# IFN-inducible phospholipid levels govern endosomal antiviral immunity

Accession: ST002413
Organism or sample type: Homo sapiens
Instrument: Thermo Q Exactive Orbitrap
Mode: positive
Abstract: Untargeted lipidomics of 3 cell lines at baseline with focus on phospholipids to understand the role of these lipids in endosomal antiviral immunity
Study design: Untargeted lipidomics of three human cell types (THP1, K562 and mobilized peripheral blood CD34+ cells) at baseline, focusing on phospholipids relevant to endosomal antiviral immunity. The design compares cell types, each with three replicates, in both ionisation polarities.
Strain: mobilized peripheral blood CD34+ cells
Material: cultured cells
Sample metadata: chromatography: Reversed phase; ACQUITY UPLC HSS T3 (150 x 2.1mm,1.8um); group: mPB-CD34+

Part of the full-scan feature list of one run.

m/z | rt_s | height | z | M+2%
142.9913 | 809 | 4.0e4 | - | -
202.9693 | 809 | 3.9e4 | - | -
236.0426 | 809 | 3.9e4 | - | -
162.1125 | 809 | 3.8e4 | - | -
206.9697 | 809 | 3.7e4 | - | -
160.0066 | 809 | 3.7e4 | - | -
355.6883 | 809 | 3.6e4 | - | -
244.1394 | 809 | 3.5e4 | - | -
143.1542 | 809 | 3.5e4 | - | -
270.9567 | 809 | 3.3e4 | - | -
351.0015 | 809 | 3.1e4 | - | -
433.0045 | 809 | 3.0e4 | - | -
141.1447 | 809 | 3.0e4 | - | -
444.9599 | 809 | 3.0e4 | - | -
241.9734 | 809 | 3.0e4 | - | -
262.1500 | 809 | 2.9e4 | - | -
156.0788 | 809 | 2.8e4 | - | -
132.1549 | 809 | 2.4e4 | - | -
250.9441 | 809 | 2.2e4 | - | -
233.2224 | 809 | 1.9e4 | - | -
372.3471 | 809 | 1.7e4 | - | -
284.9724 | 809 | 9.0e4 | - | -
222.2199 | 809 | 6.7e4 | - | -
154.1203 | 809 | 4.6e4 | - | -
218.9435 | 809 | 3.1e4 | - | -
233.1497 | 809 | 2.9e4 | - | -
302.9741 | 809 | 2.7e4 | - | -
448.9786 | 809 | 2.6e4 | - | -
141.1328 | 809 | 2.4e4 | - | -
398.3627 | 809 | 2.0e4 | - | -
220.0332 | 809 | 2.0e4 | - | -
515.0071 | 809 | 2.0e4 | - | -
313.2738 | 809 | 1.5e4 | - | -
226.9881 | 811 | 7.5e4 | - | -
134.1176 | 811 | 7.2e4 | - | -
205.1912 | 811 | 5.0e4 | - | -
219.2068 | 811 | 5.0e4 | - | -
300.9462 | 811 | 4.4e4 | - | -
144.9846 | 811 | 3.1e4 | - | -
812.5415 | 811 | 2.9e4 | 1 | -
313.0246 | 811 | 2.8e4 | - | -
366.9757 | 811 | 2.5e4 | - | -
191.1755 | 811 | 2.5e4 | - | -
299.9059 | 811 | 2.0e4 | - | -
399.2491 | 811 | 1.9e4 | - | -
149.0188 | 811 | 1.9e4 | - | -
229.9628 | 811 | 1.6e4 | - | -
292.9595 | 811 | 1.6e4 | - | -
222.8791 | 811 | 1.4e4 | - | -
249.2747 | 811 | 1.4e4 | - | -
790.5591 | 811 | 6.3e4 | 1 | -
284.8699 | 811 | 5.8e4 | - | -
220.0196 | 811 | 5.0e4 | - | -
246.9237 | 811 | 4.7e4 | - | -
262.8881 | 811 | 4.4e4 | - | -
180.8945 | 811 | 4.3e4 | - | -
249.8980 | 811 | 3.4e4 | - | -
264.8457 | 811 | 3.1e4 | - | -
242.0013 | 811 | 3.0e4 | - | -
333.3474 | 811 | 2.8e4 | - | -
166.9164 | 811 | 2.2e4 | - | -
382.9492 | 811 | 2.0e4 | - | -
346.8854 | 811 | 1.9e4 | - | -
385.3467 | 811 | 1.8e4 | - | -
840.5740 | 811 | 1.6e4 | - | -
220.8872 | 811 | 9.9e3 | - | -
204.9132 | 812 | 6.9e4 | - | -
306.8518 | 812 | 6.1e4 | - | -
144.9276 | 812 | 5.1e4 | - | -
286.9164 | 812 | 1.7e4 | - | -
331.9011 | 812 | 1.4e4 | - | -
292.8763 | 812 | 1.4e4 | - | -
213.1963 | 812 | 1.3e4 | - | -
209.0811 | 812 | 1.2e4 | - | -
692.5218 | 812 | 1.1e4 | - | -
384.3341 | 812 | 9.8e3 | - | -
441.4523 | 812 | 8.8e3 | - | -
169.1628 | 812 | 8.4e3 | - | -
392.2874 | 812 | 8.4e3 | - | -
316.9207 | 813 | 3.7e4 | - | -
319.8956 | 813 | 2.1e4 | - | -
328.9267 | 813 | 1.9e4 | - | -
250.8919 | 813 | 1.5e4 | - | -
718.5380 | 813 | 1.2e4 | - | -
497.4793 | 813 | 1.1e4 | - | -
163.1482 | 813 | 9.2e3 | - | -
160.9015 | 813 | 9.0e3 | - | -
422.8848 | 813 | 7.9e3 | - | -
340.8825 | 814 | 4.1e4 | - | -
270.8849 | 814 | 3.9e4 | - | -
310.8773 | 814 | 2.8e4 | - | -
376.8490 | 814 | 1.7e4 | - | -
352.8878 | 814 | 1.3e4 | - | -
398.9238 | 814 | 1.2e4 | - | -
546.3999 | 814 | 8.3e3 | - | -
196.1811 | 814 | 8.0e3 | - | -
742.5361 | 814 | 7.7e3 | - | -
179.1545 | 814 | 7.4e3 | - | -
274.9103 | 815 | 8.5e4 | - | -
168.9462 | 815 | 5.4e4 | - | -
